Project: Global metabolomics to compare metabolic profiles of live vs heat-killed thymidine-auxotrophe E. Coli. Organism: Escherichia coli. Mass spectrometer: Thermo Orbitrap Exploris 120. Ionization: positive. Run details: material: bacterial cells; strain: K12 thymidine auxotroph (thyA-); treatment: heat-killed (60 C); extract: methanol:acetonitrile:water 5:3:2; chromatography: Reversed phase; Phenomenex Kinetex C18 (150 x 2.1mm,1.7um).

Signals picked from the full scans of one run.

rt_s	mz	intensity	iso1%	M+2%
238	107.518	1.8e5	-	-
238	125.536	9.2e4	-	-
238	145.985	6.1e4	-	-
238	172.006	2.8e5	-	-
238	98.015	2.3e5	-	-
238	200.991	1.6e5	-	-
238	109.516	9.3e4	-	-
238	316.891	8.2e4	-	-
238	312.943	6.7e4	-	-
238	102.553	5.6e4	-	-
238	87.505	5.0e4	-	-
238	154.994	1.4e5	-	-
238	201.991	9.6e4	-	-
238	131.023	8.1e4	-	-
238	186.953	6.1e4	-	-
238	147.971	6.3e5	-	-
238	111.023	3.2e5	-	-
238	174.977	1.2e5	-	-
238	258.886	1.1e5	-	-
238	114.972	1.1e5	-	-
238	185.985	1.0e5	-	-
238	274.901	8.3e4	-	-
238	173.959	8.0e4	-	-
238	88.076	6.8e4	-	-
238	326.937	4.3e4	-	-
239	219.019	2.5e5	-	-
239	146.961	1.6e5	-	-
239	83.038	1.5e5	-	-
239	187.959	9.3e4	-	-
239	167.982	9.3e4	-	-
239	449.814	8.8e4	-	-
239	69.495	8.4e4	-	-
239	296.860	7.8e4	-	-
239	288.889	7.7e4	-	-
239	308.858	7.3e4	-	-
239	102.509	5.2e4	-	-
239	77.001	1.3e5	-	-
239	363.790	9.9e4	-	-
239	214.004	8.1e4	-	-
239	308.887	7.3e4	-	-
